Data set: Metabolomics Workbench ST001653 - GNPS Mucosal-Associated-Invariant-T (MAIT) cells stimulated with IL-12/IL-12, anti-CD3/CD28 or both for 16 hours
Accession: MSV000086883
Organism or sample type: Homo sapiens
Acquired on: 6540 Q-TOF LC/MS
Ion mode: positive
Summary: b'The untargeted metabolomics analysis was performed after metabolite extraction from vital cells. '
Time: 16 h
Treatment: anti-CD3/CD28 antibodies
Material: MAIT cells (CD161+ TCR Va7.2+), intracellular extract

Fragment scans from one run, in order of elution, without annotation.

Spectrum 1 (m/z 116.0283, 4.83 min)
70.0641: 30%,
70.0774: 8%,
71.0584: 100%,
71.0851: 5%,
71.9290: 41%,
74.9857: 10%,
74.9998: 55%

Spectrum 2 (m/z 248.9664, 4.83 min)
60.0749: 5%,
73.0283: 100%,
73.0520: 10%,
73.0776: 8%,
132.1001: 4%,
150.9160: 40%,
182.9329: 50%,
183.0851: 20%,
198.9278: 39%,
212.9477: 24%,
231.9447: 10%

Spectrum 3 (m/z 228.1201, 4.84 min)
71.9264: 61%,
84.9586: 100%,
85.0013: 7%,
85.9715: 21%,
86.9514: 59%,
97.9677: 39%,
121.0472: 4%,
121.8869: 7%,
126.9553: 29%,
137.9621: 72%,
137.9988: 8%,
143.9505: 59%,
143.9764: 8%,
156.8891: 54%,
180.9182: 34%,
189.9074: 13%,
189.9369: 45%,
197.9362: 10%

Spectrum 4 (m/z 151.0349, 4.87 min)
60.0129: 12%,
66.0185: 89%,
66.0462: 6%,
66.0567: 3%,
67.9325: 52%,
67.9630: 5%,
68.0172: 11%,
68.9813: 73%,
69.0224: 4%,
77.0384: 100%,
77.0857: 4%,
104.9571: 77%,
104.9845: 5%,
105.0014: 4%

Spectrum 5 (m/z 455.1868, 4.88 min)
153.9462: 3%,
186.0946: 28%,
344.8438: 57%,
349.7774: 98%,
349.8600: 4%,
367.8329: 13%,
378.8087: 18%,
379.8076: 46%,
382.1773: 6%,
393.7294: 71%,
393.8162: 3%,
411.4300: 14%,
419.7187: 43%,
421.7904: 27%,
455.1843: 100%

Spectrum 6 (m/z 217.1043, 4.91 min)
76.9258: 43%,
76.9666: 3%,
84.9571: 12%,
84.9698: 3%,
98.0200: 8%,
102.8556: 8%,
111.0394: 50%,
112.0457: 29%,
112.9895: 100%,
113.0357: 6%,
113.9051: 67%,
114.9824: 63%,
115.0048: 23%,
115.0272: 4%,
136.9283: 39%,
141.0000: 12%,
154.9548: 27%,
173.0479: 15%,
198.9265: 33%,
201.9195: 22%,
208.9207: 25%,
213.8922: 6%

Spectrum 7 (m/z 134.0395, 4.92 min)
60.9856: 29%,
61.0007: 4%,
64.9263: 29%,
75.0010: 38%,
84.9578: 16%,
92.9011: 100%,
92.9550: 3%,
95.0094: 21%,
95.0284: 5%,
118.9188: 67%,
118.9670: 3%,
119.0347: 19%

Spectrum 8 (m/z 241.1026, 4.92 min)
62.9279: 100%,
62.9588: 6%,
63.0761: 9%,
84.9609: 66%,
85.0117: 4%,
111.9830: 7%,
113.9604: 56%,
136.9289: 46%,
152.0014: 4%,
162.8796: 5%,
169.2033: 4%,
172.8614: 14%,
200.7994: 35%,
200.8554: 59%,
200.9208: 3%,
209.1034: 33%,
209.1356: 6%,
212.9983: 10%

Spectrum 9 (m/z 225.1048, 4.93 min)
84.0430: 51%,
84.0785: 3%,
84.0967: 3%,
90.9762: 46%,
93.9734: 22%,
97.9433: 100%,
98.9581: 19%,
98.9758: 5%,
108.8977: 11%,
130.0498: 26%,
130.0715: 3%,
138.9625: 17%,
151.9213: 38%,
179.8698: 19%,
179.9120: 2%,
187.7832: 19%,
192.9033: 51%,
192.9605: 3%

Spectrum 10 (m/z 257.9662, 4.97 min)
70.0643: 23%,
102.0562: 96%,
127.9993: 62%,
196.8991: 46%,
198.9300: 100%,
198.9836: 6%,
199.0106: 2%,
207.8802: 6%,
213.1050: 7%,
213.9231: 53%,
213.9838: 3%,
215.0317: 31%,
218.1929: 8%

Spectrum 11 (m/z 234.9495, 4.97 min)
99.9333: 40%,
100.9904: 58%,
107.0855: 85%,
107.1226: 6%,
120.0788: 54%,
120.1112: 4%,
130.9759: 42%,
134.0980: 17%,
134.8916: 42%,
136.9294: 100%,
136.9801: 5%,
145.0146: 14%,
148.0777: 11%,
205.2052: 6%

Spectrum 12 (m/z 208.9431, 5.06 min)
70.0609: 6%,
70.9563: 30%,
77.0373: 100%,
77.0836: 4%,
80.0503: 60%,
84.9591: 21%,
97.9466: 58%,
97.9981: 3%,
119.0331: 21%,
119.0536: 5%,
122.9587: 32%,
126.9670: 3%,
138.9625: 99%,
139.0281: 4%,
139.9650: 8%,
149.9055: 28%,
152.9800: 66%,
207.0852: 8%

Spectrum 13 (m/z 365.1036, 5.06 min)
136.0578: 14%,
149.0612: 7%,
253.8558: 15%,
264.0438: 47%,
264.1088: 4%,
268.3013: 65%,
268.8263: 31%,
269.8604: 17%,
277.7931: 25%,
290.8131: 70%,
296.9099: 100%,
296.9902: 9%,
301.8073: 36%,
302.8006: 5%,
316.2657: 9%,
365.1046: 39%

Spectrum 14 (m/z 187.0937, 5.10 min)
62.9259: 12%,
66.0593: 5%,
68.0547: 7%,
90.0795: 2%,
98.0076: 86%,
98.0510: 6%,
100.9545: 100%,
101.9650: 28%,
130.9075: 37%,
130.9447: 4%

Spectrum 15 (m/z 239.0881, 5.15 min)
74.9295: 50%,
148.9075: 8%,
168.1023: 19%,
172.8596: 40%,
193.0718: 100%,
193.1429: 3%,
198.9377: 32%,
198.9640: 5%,
198.9958: 3%,
199.9258: 41%,
199.9534: 5%,
199.9907: 3%

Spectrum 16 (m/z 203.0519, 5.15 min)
78.1072: 8%,
85.0629: 90%,
85.0915: 4%,
85.9447: 100%,
85.9751: 9%,
85.9896: 5%,
100.0749: 63%,
108.0459: 45%,
124.1171: 13%,
157.0045: 30%,
164.9412: 54%

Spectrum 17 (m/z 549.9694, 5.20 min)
136.0603: 100%,
136.0987: 7%,
136.1544: 10%,
137.0765: 15%,
149.0347: 24%,
152.0535: 20%,
152.0761: 3%,
181.0471: 2%,
342.2509: 3%,
423.0645: 10%,
448.2287: 15%,
448.7741: 11%,
463.0840: 33%,
467.7181: 24%,
504.3721: 3%,
515.7778: 31%,
516.6257: 22%,
531.9571: 43%

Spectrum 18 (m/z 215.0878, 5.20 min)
70.9392: 15%,
84.9578: 100%,
84.9910: 6%,
98.0581: 83%,
98.1027: 6%,
149.0943: 23%,
191.0839: 29%,
198.9262: 44%

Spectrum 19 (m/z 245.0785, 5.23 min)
73.0623: 11%,
84.9581: 88%,
84.9926: 4%,
86.9547: 100%,
86.9794: 13%,
86.9977: 5%,
128.8710: 22%,
128.9026: 3%,
132.0287: 57%,
146.1194: 94%,
146.1597: 9%,
158.1531: 3%,
167.8981: 32%,
168.9380: 39%,
173.0587: 15%,
188.9054: 16%,
193.0463: 34%,
198.9272: 69%,
198.9901: 4%,
208.8205: 37%,
210.0830: 6%,
215.0863: 28%

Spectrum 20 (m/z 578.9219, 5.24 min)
81.9538: 13%,
136.0601: 100%,
136.1487: 15%,
164.0532: 49%,
189.0580: 16%,
247.9989: 16%,
292.0195: 12%,
407.8441: 22%,
424.3401: 14%,
428.8655: 34%,
448.1748: 9%,
487.7158: 16%,
510.2696: 25%,
526.6763: 17%,
527.6688: 13%,
532.7848: 19%,
533.7173: 8%,
534.6557: 18%,
541.6539: 11%,
543.6486: 17%,
544.7462: 20%,
560.9073: 36%

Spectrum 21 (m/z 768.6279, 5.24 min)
244.2140: 7%,
265.2720: 11%,
372.4443: 10%,
404.8106: 22%,
577.9750: 23%,
648.6300: 18%,
677.8465: 52%,
684.1944: 69%,
692.6816: 15%,
696.0831: 22%,
696.1199: 7%,
705.4135: 26%,
705.4464: 12%,
706.3455: 9%,
706.6416: 32%,
714.5626: 40%,
722.7884: 51%,
722.8458: 6%,
724.7805: 29%,
732.7565: 30%,
732.7915: 9%,
752.7166: 100%

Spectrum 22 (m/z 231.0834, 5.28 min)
75.9152: 13%,
84.9579: 100%,
85.0020: 4%,
85.0288: 53%,
85.0790: 4%,
93.9710: 30%,
128.9420: 44%,
129.0903: 5%,
133.9034: 3%,
136.0602: 17%,
138.9871: 7%,
150.9842: 27%,
152.9016: 22%,
189.0409: 45%,
189.8722: 5%,
212.9448: 36%

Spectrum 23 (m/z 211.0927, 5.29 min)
70.9561: 30%,
89.0557: 23%,
96.9346: 8%,
96.9637: 53%,
96.9825: 15%,
123.9681: 29%,
134.0323: 8%,
134.0475: 2%,
138.9597: 23%,
154.9746: 100%,
155.0153: 8%,
206.7833: 22%

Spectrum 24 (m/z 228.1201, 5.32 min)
79.0145: 13%,
79.0690: 3%,
84.9593: 51%,
86.0940: 43%,
99.0827: 12%,
112.0734: 17%,
113.0469: 7%,
128.8982: 77%,
128.9421: 6%,
140.9570: 43%,
145.9091: 37%,
147.0098: 63%,
147.0369: 9%,
154.8863: 69%,
154.9449: 3%,
156.8873: 93%,
156.9523: 4%,
156.9740: 13%,
192.0228: 4%,
228.1176: 100%

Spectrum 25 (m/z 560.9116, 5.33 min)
89.9179: 12%,
98.1337: 16%,
122.1021: 11%,
125.0452: 8%,
164.1938: 26%,
192.0520: 29%,
192.0853: 7%,
224.9482: 54%,
232.0777: 41%,
302.1836: 29%,
354.9170: 16%,
361.6508: 52%,
398.7468: 3%,
430.8422: 67%,
433.1730: 100%,
433.2557: 5%,
433.2927: 7%,
462.9316: 3%,
478.5821: 16%,
484.8156: 16%,
532.0527: 13%

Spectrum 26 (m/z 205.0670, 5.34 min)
60.0427: 39%,
71.0502: 10%,
81.1083: 17%,
85.9446: 43%,
102.0535: 100%,
102.0826: 8%,
117.0728: 14%,
122.9416: 56%,
138.9597: 30%,
166.9211: 14%

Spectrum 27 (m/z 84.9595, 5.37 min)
67.9508: 43%,
67.9661: 9%,
67.9963: 8%,
68.0059: 4%,
79.9422: 46%,
79.9602: 7%,
84.9581: 100%

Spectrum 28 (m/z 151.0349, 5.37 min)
68.9338: 10%,
68.9813: 100%,
69.0091: 5%,
69.9812: 24%,
70.9754: 4%,
75.0336: 27%,
75.0640: 2%,
104.9550: 13%,
110.0085: 13%,
111.0071: 16%,
112.0064: 22%,
116.9829: 16%

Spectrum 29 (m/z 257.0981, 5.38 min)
84.9572: 46%,
86.0955: 60%,
92.9633: 32%,
129.8771: 86%,
157.8988: 27%,
173.9269: 16%,
194.8752: 32%,
223.8586: 100%,
223.9352: 4%

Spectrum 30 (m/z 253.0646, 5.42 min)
62.9810: 7%,
140.9151: 100%,
140.9794: 3%,
141.0248: 13%,
141.0576: 9%,
166.9984: 47%,
207.8752: 24%,
209.8422: 10%,
224.7559: 20%,
231.9389: 5%

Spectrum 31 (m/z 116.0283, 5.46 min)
60.9853: 33%,
61.0004: 9%,
70.0652: 48%,
70.1018: 4%,
72.9849: 51%,
73.0241: 3%,
75.0030: 82%,
75.0260: 100%

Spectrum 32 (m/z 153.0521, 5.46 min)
67.9340: 23%,
69.9421: 47%,
70.9787: 100%,
71.0019: 10%,
84.9347: 9%,
85.0983: 4%,
104.9552: 47%,
106.9503: 29%,
112.0229: 23%,
122.9655: 78%,
122.9962: 7%,
123.0303: 7%

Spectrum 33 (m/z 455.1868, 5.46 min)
82.0623: 40%,
282.8758: 15%,
308.7749: 44%,
342.1189: 37%,
402.8473: 38%,
432.2963: 100%,
432.3879: 6%,
440.8460: 5%,
455.1870: 87%

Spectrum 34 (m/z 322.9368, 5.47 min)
80.1122: 5%,
109.0276: 53%,
127.1188: 8%,
128.0240: 64%,
135.0537: 100%,
135.1018: 6%,
136.0595: 92%,
136.0903: 12%,
164.9448: 11%,
168.9480: 87%,
169.0093: 7%,
177.0557: 45%,
190.0710: 29%,
204.0822: 28%,
231.9318: 38%,
237.0147: 5%,
238.2542: 17%,
242.8586: 39%,
246.8321: 14%,
252.7848: 23%,
259.8051: 28%,
286.2940: 51%

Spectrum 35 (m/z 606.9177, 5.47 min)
136.0591: 45%,
164.0551: 15%,
299.8295: 11%,
384.3004: 8%,
405.4605: 6%,
445.8692: 21%,
462.2805: 6%,
462.3628: 14%,
514.6979: 100%,
514.7976: 4%,
528.7100: 22%,
546.7914: 11%,
553.2751: 60%,
553.4662: 11%,
553.8372: 13%,
560.6636: 87%,
560.7656: 6%,
560.9092: 88%,
580.4373: 9%

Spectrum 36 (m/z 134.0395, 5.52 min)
60.9849: 100%,
75.0020: 83%,
75.0386: 5%,
77.0818: 12%,
79.9411: 36%,
79.9724: 3%,
84.9576: 54%,
84.9755: 7%,
93.0120: 9%,
102.0117: 31%,
103.9275: 9%,
104.0094: 32%,
120.8319: 4%

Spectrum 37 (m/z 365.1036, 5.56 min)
167.8664: 14%,
169.0146: 27%,
170.0461: 21%,
199.1456: 29%,
224.0880: 4%,
228.8838: 44%,
228.9130: 10%,
246.7834: 55%,
246.8368: 8%,
286.7697: 16%,
293.8248: 63%,
303.8003: 19%,
312.3184: 5%,
312.7366: 3%,
330.8413: 83%,
330.8944: 8%,
346.7954: 59%,
365.1007: 100%

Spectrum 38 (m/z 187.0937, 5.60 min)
60.9369: 100%,
60.9599: 4%,
61.9379: 97%,
61.9711: 3%,
100.9533: 10%,
100.9904: 72%,
102.9538: 72%,
102.9794: 9%,
116.9744: 65%,
144.0990: 12%,
144.9159: 52%,
144.9478: 4%,
169.0373: 33%

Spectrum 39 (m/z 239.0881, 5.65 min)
71.0497: 73%,
72.9363: 100%,
96.9370: 75%,
108.0425: 44%,
108.9626: 20%,
121.8860: 17%,
122.8449: 27%,
137.9597: 49%,
183.0607: 35%,
183.9988: 14%,
192.8858: 15%,
194.8633: 41%,
194.9165: 17%,
194.9361: 4%,
208.9206: 84%

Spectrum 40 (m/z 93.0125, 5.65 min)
60.9867: 100%

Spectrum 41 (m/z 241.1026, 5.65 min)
83.0238: 42%,
86.0942: 56%,
116.0690: 26%,
123.9122: 44%,
123.9585: 3%,
139.1759: 5%,
167.8897: 16%,
178.9258: 100%,
178.9941: 3%,
200.9239: 20%,
202.9142: 11%,
225.0146: 3%

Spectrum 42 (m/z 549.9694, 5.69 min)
72.9224: 5%,
76.9890: 3%,
136.0632: 100%,
136.1114: 4%,
136.1308: 3%,
137.0648: 14%,
157.1805: 7%,
181.1511: 11%,
181.1773: 2%,
356.2953: 48%,
356.3765: 2%,
472.8357: 2%,
476.8917: 9%,
476.9667: 2%,
482.8056: 8%,
503.3383: 9%,
531.9609: 21%,
532.0253: 3%,
532.1739: 4%

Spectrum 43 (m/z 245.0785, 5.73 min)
84.9581: 79%,
126.8746: 75%,
126.9820: 56%,
128.8710: 13%,
128.9342: 10%,
140.0164: 4%,
157.0151: 74%,
157.0609: 4%,
162.1344: 41%,
182.1189: 90%,
182.1764: 5%,
183.1106: 45%,
183.1416: 4%,
186.9112: 36%,
206.9135: 100%,
214.0653: 7%

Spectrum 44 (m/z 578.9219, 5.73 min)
97.0270: 51%,
121.8719: 17%,
136.0638: 100%,
136.0948: 7%,
198.0195: 4%,
368.3599: 2%,
388.8355: 7%,
486.8570: 6%,
499.4217: 44%,
499.9521: 20%,
500.0005: 2%,
504.7280: 14%,
515.6587: 12%,
531.7164: 7%,
536.7864: 4%,
544.6125: 23%,
560.9123: 22%,
563.8439: 24%,
563.8932: 3%

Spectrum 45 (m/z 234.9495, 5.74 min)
72.9330: 50%,
84.9571: 16%,
86.0981: 29%,
97.0269: 100%,
145.9946: 64%,
146.0262: 7%,
146.0472: 5%,
149.0949: 24%,
149.1183: 3%,
193.9289: 36%,
198.9265: 57%

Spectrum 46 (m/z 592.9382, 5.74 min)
119.0355: 80%,
136.0599: 92%,
177.1739: 10%,
362.0832: 27%,
480.9708: 23%,
542.9042: 47%,
550.8242: 66%,
560.9064: 10%,
561.9059: 100%,
561.9699: 6%,
565.3399: 24%,
565.4391: 3%

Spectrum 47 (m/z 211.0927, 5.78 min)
63.0621: 50%,
79.9539: 36%,
152.9792: 100%,
153.0243: 6%,
168.9886: 54%,
169.9037: 19%,
192.9288: 32%,
192.9573: 7%

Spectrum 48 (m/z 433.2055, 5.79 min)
69.0326: 73%,
69.0684: 4%,
90.9753: 100%,
91.0164: 5%,
91.0263: 5%,
136.0588: 64%,
136.1268: 3%,
156.1727: 10%,
185.9304: 14%,
192.1454: 26%,
206.9734: 3%,
245.0533: 44%,
245.1189: 3%,
287.3495: 62%,
291.2937: 81%,
291.3657: 3%,
313.0631: 5%,
333.8177: 9%,
369.8120: 88%,
416.8426: 38%,
416.8849: 4%,
433.2111: 8%

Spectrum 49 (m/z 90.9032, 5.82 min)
60.9833: 100%,
61.9320: 23%,
77.0378: 94%,
88.9908: 63%

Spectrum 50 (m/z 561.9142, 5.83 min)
60.0430: 14%,
97.0288: 100%,
136.0590: 45%,
221.2195: 53%,
232.0777: 14%,
301.0616: 19%,
401.9864: 36%,
427.2359: 14%,
428.8156: 15%,
429.8528: 18%,
450.3133: 38%,
459.4353: 14%,
489.6951: 26%,
497.0757: 24%,
499.7534: 11%,
504.7086: 35%,
512.2350: 31%,
514.9884: 31%,
526.6904: 30%,
534.5198: 18%,
535.8076: 10%,
561.9197: 35%

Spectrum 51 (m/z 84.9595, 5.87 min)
70.9421: 100%,
82.3640: 16%

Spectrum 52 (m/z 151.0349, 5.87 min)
65.9400: 26%,
66.0188: 99%,
68.0133: 44%,
68.0408: 3%,
68.9305: 8%,
68.9423: 25%,
68.9815: 100%,
69.0179: 4%,
69.0296: 4%,
105.1190: 9%,
110.9220: 6%,
120.8444: 7%,
122.9669: 16%

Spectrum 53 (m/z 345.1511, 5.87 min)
80.9441: 9%,
136.0605: 100%,
136.1106: 4%,
168.9274: 3%,
228.8260: 34%,
234.9789: 3%,
236.9729: 6%,
264.7997: 16%,
299.7585: 19%,
310.8744: 62%,
310.9488: 5%,
326.8463: 25%,
327.1797: 14%,
327.2211: 12%,
328.1200: 13%

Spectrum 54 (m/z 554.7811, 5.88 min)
169.0099: 16%,
218.2495: 15%,
281.0616: 21%,
281.3240: 56%,
393.2661: 3%,
399.7456: 61%,
418.8661: 29%,
433.5245: 6%,
458.9727: 13%,
468.4322: 49%,
468.5250: 3%,
487.1186: 16%,
487.8082: 32%,
488.2621: 100%,
488.3552: 8%,
492.7941: 31%,
498.0593: 6%,
500.6949: 17%,
509.7483: 19%

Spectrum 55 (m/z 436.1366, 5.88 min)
134.0443: 10%,
136.8462: 19%,
186.0569: 68%,
186.1245: 8%,
191.8685: 7%,
226.9866: 14%,
227.1835: 6%,
263.0046: 17%,
290.0848: 45%,
295.8067: 31%,
302.7675: 100%,
302.8326: 5%,
302.9341: 7%,
320.7551: 86%,
325.0132: 40%,
358.8141: 20%,
362.9580: 24%,
382.8030: 17%,
394.0053: 28%,
394.0320: 7%

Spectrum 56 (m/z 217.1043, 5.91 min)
70.9794: 47%,
82.9783: 23%,
112.9908: 100%,
120.1036: 4%,
133.0336: 20%,
135.9131: 46%,
144.9159: 37%,
181.9191: 17%

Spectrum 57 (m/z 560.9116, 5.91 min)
66.0717: 27%,
71.0461: 62%,
186.9963: 58%,
215.8713: 8%,
231.0777: 100%,
231.1316: 9%,
445.6894: 93%,
447.8769: 49%,
483.7086: 55%,
483.7683: 14%,
483.8066: 5%,
521.7136: 50%,
526.6460: 40%

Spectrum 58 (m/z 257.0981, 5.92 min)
110.1502: 7%,
131.9071: 30%,
173.8681: 93%,
173.9149: 4%,
183.0391: 11%,
183.0524: 7%,
183.0756: 2%,
198.8936: 4%,
198.9290: 36%,
199.9292: 100%,
199.9758: 7%,
199.9966: 3%,
201.2187: 7%,
240.8738: 20%,
248.9841: 8%,
249.0023: 7%

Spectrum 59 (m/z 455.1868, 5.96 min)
188.9721: 3%,
285.7898: 27%,
294.8821: 82%,
294.9522: 6%,
304.9559: 39%,
305.8349: 23%,
359.8231: 4%,
377.8301: 31%,
378.7283: 3%,
380.7704: 100%,
385.3934: 22%,
392.8330: 44%,
406.2506: 57%,
406.3367: 5%,
406.8351: 15%,
421.8474: 12%,
455.1844: 90%

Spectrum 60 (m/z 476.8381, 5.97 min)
71.9789: 5%,
82.9419: 100%,
90.9033: 82%,
144.0716: 6%,
246.0397: 42%,
346.8086: 18%,
364.1942: 18%,
394.0320: 16%,
394.7397: 15%,
402.0299: 69%,
413.0546: 11%,
414.8986: 7%,
425.0479: 51%,
425.1049: 5%,
426.7154: 70%,
431.2514: 94%,
440.2727: 7%,
441.4096: 41%
